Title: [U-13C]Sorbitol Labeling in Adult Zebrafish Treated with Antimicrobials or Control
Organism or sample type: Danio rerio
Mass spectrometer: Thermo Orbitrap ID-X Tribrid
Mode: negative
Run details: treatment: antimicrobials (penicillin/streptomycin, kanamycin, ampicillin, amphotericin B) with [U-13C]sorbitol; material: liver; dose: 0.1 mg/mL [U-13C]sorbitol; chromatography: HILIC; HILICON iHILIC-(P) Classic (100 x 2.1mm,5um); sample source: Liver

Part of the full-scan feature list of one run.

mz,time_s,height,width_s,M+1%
83.025,5,1.3e5,2,-
114.937,5,8.8e4,2,-
135.945,6,2.2e5,4,1
123.902,6,1.3e5,5,-
118.993,6,1.2e5,3,-
156.991,6,9.4e4,9,-
162.983,7,2.9e5,15,1
141.017,7,7.7e5,72,3
112.986,7,5.8e5,6,1
118.993,7,1.0e5,2,-
83.025,7,7.3e4,4,-
118.993,10,8.9e4,3,-
116.929,11,9.5e4,5,-
155.002,11,1.9e5,3,1
157.123,12,7.3e4,52,2
119.035,13,7.6e5,10,3
134.895,13,1.5e5,25,-
112.986,14,4.7e5,2,-
112.986,15,4.9e5,8,-
155.002,15,2.0e5,5,-
116.929,16,9.0e4,38,-
89.025,16,7.2e4,4,-
119.035,24,7.6e5,2,-
112.986,25,4.2e5,5,-
119.035,26,7.9e5,2,-
89.024,27,8.0e4,18,-
112.986,30,4.2e5,5,-
146.966,30,3.9e5,64,-
134.895,30,1.0e5,2,-
119.035,30,8.0e5,7,4
112.986,33,3.9e5,2,-
89.024,34,8.1e4,17,1
182.989,35,7.5e4,34,-
119.035,36,8.0e5,5,-
112.986,36,3.8e5,3,-
119.035,38,7.7e5,2,-
112.986,44,3.6e5,3,-
119.035,45,7.9e5,2,-
112.986,48,3.8e5,8,1
182.989,51,8.5e4,16,-
119.035,53,8.1e5,4,-
112.986,55,3.6e5,15,-
119.035,59,7.9e5,2,-
119.035,62,8.2e5,11,-
182.989,62,8.5e4,7,-
119.035,65,8.0e5,2,-
94.981,65,7.2e4,7,-
94.981,68,7.1e4,3,-
112.986,70,3.9e5,11,-
155.002,70,2.5e5,12,-
182.989,70,1.1e5,11,-
509.331,71,2.4e5,4,23
865.502,71,9.3e4,4,49
465.305,71,7.0e4,4,25
473.283,72,2.0e5,4,25
293.178,72,1.2e5,4,8
309.174,73,1.4e5,4,7
339.200,73,9.9e4,4,13
265.148,73,4.4e5,5,7
325.185,73,2.2e5,4,10
311.169,74,2.0e5,4,9
297.153,74,8.6e4,4,11
321.174,74,2.5e5,4,9
119.035,75,1.6e6,6,-
349.275,76,7.9e4,4,22
119.035,76,1.7e6,4,-
327.233,76,1.5e6,4,22
329.249,76,1.5e5,3,18
229.054,76,8.9e4,3,7
283.264,77,1.7e6,5,18
281.249,77,1.3e6,5,13
301.218,77,7.9e5,4,15
303.233,77,2.4e5,4,14
416.022,77,2.1e5,4,7
389.291,77,1.1e5,5,20
279.233,77,1.9e6,4,17
255.233,78,3.3e6,5,18
277.217,78,9.4e4,4,14
253.217,78,1.4e5,4,13
239.129,79,1.3e6,4,10
241.217,79,1.9e5,4,8
473.218,79,1.1e5,5,24
195.139,79,9.8e4,3,8
227.202,79,3.9e5,4,7
213.186,80,3.0e5,5,6
864.576,80,1.6e5,5,53
816.576,81,7.6e4,7,52
309.171,82,5.8e5,6,10
199.171,82,5.5e5,6,8
762.508,82,7.9e4,6,47
293.176,83,7.5e6,5,19
236.106,83,2.3e5,4,8
119.035,83,1.5e6,3,-
221.155,83,1.3e5,5,10
185.155,83,3.7e5,4,5
157.123,83,2.7e5,1,-
171.139,84,9.2e5,5,6
157.123,87,6.3e6,4,10
515.305,87,1.4e6,6,28
119.035,87,1.3e6,3,-
143.108,89,4.5e5,3,4
346.133,89,9.1e4,3,19
356.172,89,1.8e5,2,16
248.096,90,1.2e5,2,12
119.035,90,2.9e6,3,2
529.284,90,3.7e5,3,30
173.118,90,1.5e5,3,6
241.144,90,1.4e5,4,20
547.294,90,1.2e5,3,32
192.049,90,9.1e4,3,-
159.102,90,9.0e4,3,-
517.284,90,8.5e4,2,17
177.092,90,8.3e4,3,11
242.176,90,8.2e4,3,9
545.315,90,7.1e4,3,40
531.300,90,3.5e7,3,30
514.285,90,1.7e6,3,22
498.290,90,1.6e6,2,21
171.103,90,4.0e5,3,7
333.091,90,2.4e5,3,15
348.102,90,2.0e5,3,21
157.087,90,1.8e5,4,-
532.322,90,1.1e5,2,-
145.087,90,7.0e4,4,-
143.071,91,9.2e4,5,-
227.129,91,2.4e5,7,11
178.051,92,2.5e5,9,-
187.098,92,3.4e5,6,6
119.035,93,2.3e6,5,1
112.986,93,2.8e5,5,-
141.017,94,8.9e5,4,-
217.003,94,1.3e5,9,2
141.017,95,8.5e5,2,-
112.986,101,2.4e5,7,-
89.024,101,1.1e5,10,-
119.035,102,8.6e5,3,-
112.986,102,2.3e5,2,-
89.024,104,1.2e5,33,-
112.986,106,2.2e5,4,-
112.986,110,2.0e5,6,-
94.981,114,1.1e5,10,-
155.002,116,7.4e5,2,1
94.981,117,2.8e5,2,-
157.051,117,1.5e5,19,-
155.002,117,1.1e6,3,1
96.970,117,9.1e4,11,-
119.035,118,1.5e6,12,2
94.981,118,3.0e5,6,-
141.017,119,1.3e6,4,2
116.929,119,3.3e5,2,-
217.003,120,1.3e5,18,4
141.017,120,1.2e6,2,3
155.002,120,1.1e6,6,-
514.285,121,2.5e5,17,22
112.986,122,2.2e5,8,-
116.929,123,3.5e5,2,-
141.017,127,1.0e6,11,-
155.002,127,1.0e6,11,-
283.264,127,1.0e5,21,-
116.929,129,4.1e5,2,-
116.929,130,4.1e5,8,-
112.986,131,6.1e5,9,-
293.176,132,1.6e5,20,-
255.233,132,2.1e5,25,-
112.986,135,1.1e6,2,-
119.035,135,1.1e6,2,-
182.989,135,1.9e5,21,-
157.087,136,9.2e4,6,-
112.986,136,1.7e6,3,-
515.305,136,1.0e6,2,-
68.996,136,1.8e5,3,-
119.035,137,2.9e6,2,2
173.423,137,3.0e5,2,-
173.425,138,2.7e5,2,-
180.033,138,8.5e4,2,-
114.936,138,2.8e5,2,-
173.118,138,9.5e4,3,-
192.049,138,8.3e4,3,-
154.087,138,8.2e4,3,-
531.300,139,1.3e8,2,30
498.290,139,3.1e6,2,25
529.284,139,1.6e6,2,22
517.284,139,3.3e5,2,-
178.051,139,3.1e5,2,-
516.308,139,3.1e5,2,-
129.056,139,2.1e5,2,-
123.902,139,2.0e5,3,-
171.012,139,1.9e5,1,-
132.825,139,1.8e5,2,-
132.827,139,1.8e5,2,-
143.071,139,1.7e5,5,-
545.279,139,1.5e5,2,-
290.107,139,1.4e5,1,-
256.028,139,1.3e5,3,-
207.059,139,1.3e5,2,-
137.024,139,1.0e5,2,-
193.108,139,1.0e5,4,-
131.071,139,9.6e4,2,-
135.971,139,9.6e4,1,-
147.946,139,8.2e4,3,-
96.970,139,8.0e4,3,-
242.049,139,2.1e6,2,-
547.294,139,3.8e5,2,34
348.102,139,3.4e5,3,-
452.279,139,7.1e4,2,-
349.053,139,7.1e4,1,-
157.087,139,6.9e4,2,-
144.045,139,7.4e4,3,-
187.098,140,6.8e5,4,-
129.019,140,2.2e5,3,-
141.017,141,5.3e5,3,-
112.986,141,3.9e5,12,-
119.035,146,7.9e5,4,-
514.285,146,6.6e5,7,28
129.019,147,7.3e5,10,3
129.020,148,7.4e5,2,3
85.030,149,1.1e5,9,1
155.002,151,2.4e5,48,1
129.019,152,3.5e5,2,-
119.035,153,7.9e5,3,-
129.056,154,1.0e5,17,3
111.020,157,7.5e5,5,1
124.991,157,1.3e5,5,-
112.986,158,3.0e5,2,-
121.030,158,2.2e5,2,0
112.986,159,3.2e5,3,-
204.981,159,2.7e5,6,3
111.020,161,6.4e5,4,-
119.035,161,7.0e5,2,-
121.030,163,4.7e5,8,4
115.004,163,3.1e5,4,-
115.004,166,3.1e5,4,1
119.035,170,7.6e5,2,-
112.986,170,2.9e5,2,-
112.986,171,3.1e5,2,-
112.986,178,3.1e5,7,-
119.035,178,7.7e5,2,-
83.025,181,9.9e4,7,-
119.035,182,7.7e5,2,0
112.986,182,2.8e5,2,-
112.986,186,2.9e5,2,-
112.986,189,3.0e5,2,1
155.002,189,2.3e5,5,-
119.035,191,7.7e5,4,-
137.036,193,1.7e5,8,-
112.986,195,2.8e5,2,-
155.002,195,2.3e5,3,-
112.986,199,3.3e5,7,-
119.035,200,7.7e5,2,-
112.986,200,3.1e5,2,-
134.047,200,1.1e5,9,-
103.040,201,1.3e5,9,-
112.986,203,3.2e5,4,-
94.981,203,7.8e4,59,-
119.035,205,7.5e5,3,-
112.986,205,3.2e5,2,-
155.002,205,2.2e5,4,1
115.040,208,2.5e5,13,2
103.040,210,3.1e5,2,-
103.040,212,3.4e5,4,1
119.035,213,7.6e5,8,-
112.986,213,3.1e5,2,-
103.040,214,3.2e5,7,2
112.986,214,3.2e5,5,-
73.030,215,8.0e4,7,2
73.030,217,9.5e4,12,-
112.986,218,3.0e5,2,1
119.035,219,7.8e5,6,-
112.986,220,3.2e5,5,-
243.062,220,2.7e5,10,5
306.058,221,2.2e5,10,5
119.035,223,7.8e5,5,-
87.009,223,1.5e5,5,-
112.986,227,3.1e5,2,1
87.009,227,1.6e5,5,1
119.035,228,7.8e5,5,-
112.986,228,3.3e5,5,-
119.035,229,7.8e5,2,-
146.966,232,2.6e5,2,-
135.031,233,2.4e5,5,3
135.031,234,2.2e5,4,-
119.035,235,7.9e5,5,-
112.986,235,3.2e5,5,-
182.989,235,1.3e5,53,-
357.102,237,8.3e4,8,15
112.986,238,3.2e5,2,-
119.035,241,8.0e5,7,3
119.035,242,7.8e5,2,3
112.986,243,3.2e5,12,-
101.024,243,1.5e5,4,-
71.014,244,7.0e4,10,-
101.024,246,1.7e5,3,1
71.014,247,8.1e4,4,1
94.981,248,6.9e4,26,-
101.025,250,1.6e5,10,-
112.986,251,3.2e5,7,-
119.035,254,7.9e5,9,-
124.984,260,8.9e4,10,-
146.966,261,5.8e5,21,-
112.986,262,2.5e5,3,1
119.035,266,7.7e5,2,-
119.035,267,7.9e5,10,-
112.986,268,2.9e5,8,-
119.035,270,7.6e5,2,-
254.016,270,3.2e5,28,3
103.040,271,1.7e5,7,-
166.018,272,8.9e4,9,2
119.035,273,7.7e5,2,-
103.040,273,1.7e5,7,1
119.035,277,7.8e5,8,-
112.986,277,3.1e5,11,-
119.035,278,7.8e5,3,-
141.017,278,5.5e5,2,-
89.024,278,1.4e5,30,-
151.026,279,9.6e4,7,3
89.024,282,4.0e5,5,-
112.986,282,3.2e5,4,-
89.025,282,6.3e5,2,-
176.093,283,2.6e5,10,-
226.997,283,9.4e4,13,-
89.024,283,1.7e6,2,-
112.986,284,2.6e5,2,-
89.025,286,3.3e6,2,4
119.035,286,6.6e5,7,-
89.024,287,4.6e6,2,3
112.986,290,2.0e5,2,-
267.074,290,1.2e6,10,9
90.028,290,2.0e5,3,1
119.036,291,2.4e5,2,-
89.025,291,5.7e6,5,0
89.024,293,5.7e6,7,0
90.028,293,2.2e5,5,13
90.028,295,2.0e5,3,-
130.088,298,2.6e5,3,1
90.028,298,1.4e5,4,-
112.986,300,2.7e5,10,-
141.017,301,4.6e5,2,-
89.025,302,3.7e6,8,-
119.035,303,5.7e5,2,-
164.072,304,4.6e5,11,5
112.986,304,2.9e5,5,-
130.088,305,1.1e6,7,6
155.002,305,1.6e5,2,-
146.966,305,2.7e5,5,-
130.087,306,1.1e6,5,6
89.025,306,8.1e5,4,-
89.025,309,4.3e5,2,-
130.088,310,5.6e5,2,-
119.035,314,7.9e5,2,-
119.035,316,8.1e5,5,3
199.038,316,3.0e5,7,2
112.986,317,3.4e5,17,-
89.024,318,2.3e5,4,-
112.986,319,3.4e5,3,-
146.966,320,2.8e5,23,-
119.035,320,8.4e5,7,-
130.088,322,4.6e5,2,-
89.024,322,2.1e5,5,-
171.066,324,6.1e5,5,6
130.087,324,5.2e5,4,4
130.088,325,4.9e5,2,4
89.025,325,1.7e5,2,-
155.002,326,1.9e5,3,-
182.989,327,1.1e5,168,-
124.991,328,1.7e5,8,-
128.035,331,1.9e5,8,-
119.035,335,7.9e5,2,-
150.042,335,9.6e4,8,-
119.035,336,7.9e5,16,0
112.986,339,3.3e5,3,-
121.031,339,1.2e5,11,1
89.024,340,1.7e5,5,0
94.981,343,7.5e4,36,-
121.031,344,1.2e5,5,-
89.024,345,1.5e5,5,-
121.031,346,1.1e5,11,-
121.031,348,9.7e4,2,-
89.025,348,1.4e5,4,1
196.073,348,1.3e5,6,4
112.986,349,3.5e5,2,-
155.002,350,2.5e5,100,-
112.986,352,3.6e5,4,-
119.035,354,7.8e5,2,-
89.024,354,1.4e5,8,-
112.986,355,3.6e5,8,1
148.044,355,1.6e5,9,3
112.986,358,3.4e5,2,-
146.966,361,1.7e5,2,-
89.025,361,1.4e5,4,-
119.035,363,8.1e5,11,-
112.986,363,3.5e5,2,-
89.024,363,1.4e5,4,-
114.056,367,1.8e5,4,-
112.986,367,3.6e5,6,-
89.024,367,1.4e5,8,-
114.056,370,2.4e5,7,2
89.025,372,1.3e5,6,-
116.072,373,3.7e5,4,4
112.986,373,3.6e5,8,-
116.072,375,4.7e5,2,3
